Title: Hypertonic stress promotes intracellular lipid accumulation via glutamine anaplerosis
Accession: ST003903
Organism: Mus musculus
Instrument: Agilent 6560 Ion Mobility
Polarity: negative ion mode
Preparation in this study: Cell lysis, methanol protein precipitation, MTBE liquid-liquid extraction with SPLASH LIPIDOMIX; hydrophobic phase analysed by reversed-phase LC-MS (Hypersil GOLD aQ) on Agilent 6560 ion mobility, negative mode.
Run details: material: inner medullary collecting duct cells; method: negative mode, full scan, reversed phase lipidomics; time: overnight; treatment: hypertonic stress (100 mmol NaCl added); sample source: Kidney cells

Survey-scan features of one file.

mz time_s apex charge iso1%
671.036 718 1.1e4 - -
1658.126 718 1.0e4 1 81
608.569 718 8.6e3 - -
651.589 719 1.1e4 - -
709.039 719 1.0e4 - -
861.053 719 8.5e3 - -
700.494 720 1.6e4 - -
822.529 720 9.3e3 - -
739.513 721 1.4e4 - -
537.023 721 1.1e4 - -
898.555 721 9.1e3 2 85
944.562 721 9.0e3 - -
803.047 721 8.9e3 - -
437.016 721 8.9e3 - -
489.394 722 1.6e4 - -
573.028 722 9.8e3 - -
523.021 722 9.5e3 - -
804.568 722 8.8e3 - -
871.053 722 8.1e3 - -
815.508 722 7.9e3 - -
508.476 723 1.5e4 - -
1537.062 723 8.6e3 1 81
283.003 723 8.6e3 - -
845.051 723 8.1e3 - -
841.521 724 2.4e4 - -
895.568 724 2.4e4 - -
843.051 724 8.1e3 - -
1529.081 725 1.1e4 - -
913.058 725 7.7e3 - -
835.563 726 2.1e4 - -
937.543 726 9.5e3 - -
1546.099 726 7.6e3 - -
1530.080 727 2.0e4 1 84
534.489 727 1.9e4 1 50
1611.105 727 1.6e4 1 95
1504.071 727 1.6e4 - -
1572.117 727 1.1e4 1 88
1548.080 727 9.9e3 1 110
856.519 727 8.0e3 - -
1496.083 728 2.4e4 1 76
1276.046 728 9.9e3 - -
1627.096 728 8.6e3 1 80
1481.088 729 1.9e4 - -
1489.071 729 1.8e4 1 84
1495.053 729 1.1e4 - -
1514.076 729 8.5e3 - -
1502.067 729 8.4e3 1 106
1524.100 729 8.2e3 - -
1541.097 730 1.2e4 - -
1488.065 730 1.2e4 - -
848.573 731 1.3e4 - -
670.481 731 1.2e4 - -
902.590 731 1.1e4 1 73
563.020 731 9.1e3 - -
663.592 731 8.5e3 - -
677.607 732 1.6e4 1 52
565.553 732 1.1e4 - -
381.007 732 8.1e3 - -
925.059 732 7.9e3 - -
254.988 732 7.9e3 - -
1601.086 733 2.1e4 1 91
637.575 733 1.6e4 1 49
593.409 733 1.3e4 - -
1634.080 733 1.2e4 1 98
806.589 733 9.4e3 - -
773.044 733 9.0e3 - -
797.047 733 8.7e3 - -
353.007 733 8.5e3 - -
795.524 733 8.4e3 - -
289.007 733 8.3e3 - -
551.536 733 8.1e3 - -
905.055 733 7.7e3 - -
299.000 733 7.7e3 - -
863.049 733 7.7e3 - -
363.006 734 9.5e3 - -
1575.090 734 9.1e3 - -
721.040 734 8.2e3 - -
743.040 734 7.9e3 - -
236.996 734 7.8e3 - -
829.052 734 7.8e3 - -
589.029 734 7.8e3 - -
549.020 734 7.7e3 - -
593.550 735 2.0e4 1 44
906.614 735 1.8e4 1 46
789.045 735 8.0e3 - -
1556.096 736 9.5e3 - -
1581.113 736 8.4e3 1 135
481.462 736 8.3e3 - -
672.496 736 8.2e3 - -
313.008 736 7.8e3 - -
1667.109 737 1.8e4 1 91
1565.066 737 1.8e4 1 93
920.563 737 1.5e4 1 55
673.485 737 1.3e4 - -
796.541 737 8.4e3 - -
1634.132 738 2.2e4 1 88
635.547 738 1.3e4 - -
1542.103 738 1.2e4 1 88
1382.814 738 1.1e4 1 77
705.516 739 1.9e4 - -
691.510 739 1.3e4 - -
896.561 739 9.0e3 - -
768.525 740 1.2e4 - -
1520.078 740 1.0e4 1 114
1444.048 741 1.2e4 1 75
662.477 741 1.0e4 - -
1547.093 742 1.6e4 - -
1611.134 742 1.4e4 1 56
731.530 742 1.3e4 - -
806.497 742 9.6e3 - -
1546.090 742 9.5e3 - -
784.586 742 8.9e3 - -
699.501 742 7.8e3 - -
849.564 743 1.7e4 - -
857.555 743 8.0e3 - -
737.537 744 1.3e4 - -
1493.096 744 7.6e3 - -
1625.068 745 9.9e3 1 102
1391.058 746 1.9e4 1 85
1693.124 746 8.9e3 1 90
722.618 747 1.8e4 1 52
1651.080 747 1.8e4 1 96
1575.067 747 9.7e3 1 102
1522.077 748 2.3e4 1 105
832.555 748 1.5e4 1 56
1502.139 748 1.4e4 1 89
851.623 748 8.6e3 - -
1520.273 748 7.9e3 1 101
1564.117 749 1.9e4 - -
1417.074 749 1.8e4 1 88
1601.068 749 1.3e4 1 117
1573.144 749 8.2e3 1 92
659.523 749 8.0e3 - -
675.535 750 2.4e4 1 56
1567.087 750 2.2e4 1 88
1512.054 750 1.5e4 1 96
1583.058 750 1.2e4 - -
848.544 750 9.7e3 - -
1659.085 750 7.9e3 1 105
1609.068 751 2.0e4 - -
1462.029 751 1.9e4 1 93
1475.089 751 1.4e4 1 138
798.559 752 2.2e4 - -
1520.053 752 1.6e4 1 127
1577.081 752 9.2e3 - -
1636.088 753 1.2e4 - -
840.518 753 9.8e3 - -
585.484 753 8.9e3 - -
1610.080 754 2.3e4 - -
1271.015 754 1.6e4 1 82
721.502 754 1.5e4 - -
929.537 754 1.4e4 - -
797.534 755 2.3e4 - -
522.489 755 1.8e4 1 48
1420.039 755 1.4e4 1 90
815.506 756 2.1e4 - -
1603.101 756 9.3e3 - -
649.559 757 1.2e4 1 52
743.541 758 2.1e4 - -
661.557 758 2.0e4 1 52
1565.118 758 1.8e4 1 103
904.575 758 1.7e4 1 56
1653.127 758 9.0e3 1 111
1464.041 759 1.3e4 1 78
1524.085 760 1.6e4 - -
726.510 760 1.4e4 - -
689.038 760 7.9e3 - -
165.040 761 1.8e4 - -
313.078 761 1.1e4 - -
239.059 761 1.0e4 - -
309.000 761 8.1e3 - -
469.020 761 8.1e3 - -
697.038 761 8.0e3 - -
1557.111 762 1.5e4 - -
841.521 762 1.3e4 - -
930.575 762 9.7e3 - -
1549.095 762 9.7e3 1 78
357.002 762 8.6e3 - -
569.026 762 8.5e3 - -
431.011 762 7.8e3 - -
1518.081 763 2.1e4 1 97
842.530 763 1.2e4 - -
1631.115 763 9.7e3 1 74
497.019 763 8.7e3 - -
547.023 763 8.2e3 - -
753.044 763 8.1e3 - -
701.038 763 7.8e3 - -
747.044 763 7.7e3 - -
765.044 763 7.7e3 - -
515.019 763 7.7e3 - -
611.030 763 7.7e3 - -
445.017 763 7.6e3 - -
782.498 764 2.5e4 1 54
732.513 764 1.6e4 1 55
612.521 764 1.3e4 2 52
1493.071 764 1.2e4 1 55
647.598 764 1.0e4 - -
832.512 764 1.0e4 - -
405.014 764 9.4e3 - -
433.014 764 8.5e3 - -
583.028 764 8.2e3 - -
625.032 764 8.1e3 - -
401.010 764 8.0e3 - -
339.006 764 8.0e3 - -
471.016 764 7.8e3 - -
565.025 764 7.7e3 - -
259.001 764 7.6e3 - -
896.564 765 2.4e4 - -
758.530 765 1.3e4 1 51
607.566 765 1.2e4 - -
808.521 765 1.2e4 1 55
594.512 765 1.0e4 - -
529.025 765 8.9e3 - -
741.041 765 8.2e3 - -
477.019 765 8.0e3 - -
495.019 765 7.6e3 - -
319.002 765 7.6e3 - -
770.536 766 2.1e4 1 51
665.607 766 2.0e4 1 51
1544.101 766 2.0e4 1 87
665.553 766 1.2e4 - -
1552.094 766 1.1e4 1 96
1578.100 766 1.0e4 - -
1613.136 766 9.8e3 - -
589.556 766 8.4e3 - -
763.044 766 7.9e3 - -
527.024 766 7.6e3 - -
1570.126 767 1.7e4 - -
1526.095 767 1.1e4 - -
1628.127 767 8.6e3 1 112
367.358 768 2.1e4 - -
817.522 768 1.5e4 - -
1540.125 769 2.4e4 1 88
1454.065 769 2.1e4 1 90
1589.180 770 2.3e4 1 100
1484.036 770 2.0e4 1 92
1464.067 770 1.4e4 1 98
1510.055 771 1.8e4 1 112
1427.097 771 1.5e4 1 89
1527.140 772 2.2e4 1 103
1554.191 772 1.2e4 - -
1412.049 772 7.7e3 1 93
1462.151 773 2.2e4 1 80
1539.135 773 1.8e4 - -
795.588 773 1.7e4 - -
1433.071 773 1.4e4 1 98
833.577 773 1.2e4 - -
1487.125 773 1.1e4 - -
1459.086 773 9.8e3 1 79
1618.194 773 8.4e3 1 80
708.545 774 2.1e4 - -
1438.059 774 1.4e4 1 97
1525.088 774 1.1e4 - -
1585.072 775 2.0e4 1 94
1495.107 775 1.8e4 - -
1637.104 775 1.3e4 1 99
1500.086 776 2.5e4 - -
1631.181 776 1.2e4 - -
1396.016 776 1.0e4 1 86
929.537 777 1.6e4 1 59
1569.160 777 1.5e4 - -
663.623 777 1.4e4 1 44
1422.034 777 1.3e4 1 102
858.545 777 7.7e3 - -
904.605 778 2.4e4 1 61
1491.093 778 2.3e4 - -
1624.165 778 1.1e4 1 69
1512.078 778 1.0e4 - -
1457.086 778 7.9e3 - -
1570.150 779 2.4e4 1 83
1629.128 779 1.9e4 1 106
1558.142 779 1.9e4 1 93
1398.029 779 8.1e3 1 86
1594.183 779 8.1e3 - -
1440.076 780 2.1e4 1 96
818.533 780 2.1e4 1 53
1584.153 780 1.8e4 1 107
1596.153 780 1.8e4 1 99
1450.062 780 1.3e4 - -
1451.085 780 1.3e4 - -
1497.105 780 1.1e4 - -
1553.106 780 8.4e3 - -
1589.117 780 7.6e3 - -
1632.188 781 2.4e4 1 98
1554.127 782 2.2e4 - -
1528.115 782 2.0e4 - -
1648.174 782 8.5e3 1 94
1505.132 783 2.1e4 - -
661.613 783 1.8e4 1 47
1622.167 783 1.6e4 - -
1262.041 783 1.2e4 1 97
1489.144 783 1.0e4 - -
144.992 783 9.3e3 - -
1515.162 784 1.7e4 - -
824.553 784 1.6e4 - -
1288.054 784 1.5e4 1 85
1452.092 784 1.3e4 1 81
594.511 784 1.1e4 - -
687.498 784 9.7e3 - -
194.989 784 9.1e3 - -
129.019 784 8.0e3 - -
1414.063 784 7.7e3 1 91
1454.111 785 2.1e4 1 88
1300.073 785 1.2e4 1 86
1416.077 786 1.8e4 - -
1390.064 786 1.4e4 1 85
1456.086 786 1.1e4 - -
1645.126 786 7.7e3 - -
1640.152 787 2.3e4 - -
1603.115 787 2.1e4 1 103
1458.088 787 1.7e4 1 78
850.593 787 1.6e4 1 58
1562.083 788 1.0e4 1 116
1649.088 788 1.0e4 1 92
1634.148 788 8.1e3 - -
1697.154 789 1.6e4 1 110
1417.082 789 1.5e4 1 83
1587.092 789 1.5e4 1 94
649.612 789 1.4e4 - -
735.651 789 8.8e3 - -
713.517 789 7.9e3 - -
1637.099 790 1.9e4 1 99
401.008 790 8.2e3 - -
1675.115 790 7.9e3 1 91
835.590 791 2.5e4 - -
832.573 791 2.0e4 1 48
914.644 791 1.6e4 - -
725.040 791 8.0e3 - -
325.185 791 7.7e3 - -
679.623 792 1.8e4 1 46
693.638 792 1.5e4 1 48
593.409 792 1.5e4 1 48
545.023 792 7.8e3 - -
605.587 793 1.7e4 1 47
593.030 793 7.9e3 - -
281.000 793 7.6e3 - -
922.579 794 2.5e4 1 48
906.621 794 2.2e4 1 60
824.574 794 2.0e4 - -
852.606 794 1.2e4 1 61
799.552 794 1.1e4 - -
1516.081 794 9.7e3 1 102
1419.095 794 8.9e3 - -
891.625 794 8.1e3 - -
834.572 795 2.1e4 - -
1462.876 795 1.8e4 1 76
719.654 795 1.3e4 - -
1664.177 795 9.0e3 1 98
1586.154 795 8.0e3 - -
640.625 796 2.2e4 1 40
1602.152 796 1.5e4 1 107
1641.182 797 2.2e4 1 64
1647.143 797 1.6e4 1 96
1588.151 797 1.4e4 1 92
1595.113 797 8.5e3 - -
1563.140 797 8.4e3 - -
1514.125 797 7.8e3 - -
860.591 797 2.0e4 - -
690.507 797 1.4e4 1 48
846.550 797 1.1e4 - -
796.550 798 1.5e4 - -
185.119 798 1.1e4 - -
185.366 798 8.9e3 - -
1633.140 799 2.0e4 - -
194.583 800 1.8e4 - -
194.835 800 1.7e4 2 42
1450.085 800 1.3e4 1 91
194.331 800 1.1e4 - -
195.087 800 1.1e4 - -
1635.145 800 7.8e3 1 71
201.158 801 1.6e4 - -
201.413 801 1.4e4 - -
201.668 801 1.1e4 - -
172.944 801 8.4e3 - -
200.903 801 8.3e3 - -
173.186 801 8.0e3 - -
1434.071 802 2.0e4 1 89
179.481 802 1.2e4 - -
179.237 802 1.1e4 - -
178.994 802 8.0e3 - -
654.531 803 2.2e4 1 43
784.511 803 1.5e4 1 49
185.614 803 8.6e3 - -
207.815 803 7.6e3 - -
1460.087 804 2.4e4 1 91
1634.145 804 1.1e4 - -
1658.152 804 1.1e4 1 109
239.059 804 1.0e4 - -
208.072 804 8.0e3 - -
185.862 804 7.8e3 - -
772.585 805 1.6e4 1 39
635.597 805 1.1e4 1 52
1519.102 805 1.1e4 - -
638.538 805 9.5e3 1 52
1675.169 806 2.2e4 1 94
129.019 806 1.1e4 - -
173.045 806 1.1e4 - -
1473.121 806 9.9e3 1 84
226.996 806 9.5e3 - -
1488.107 806 9.1e3 1 52
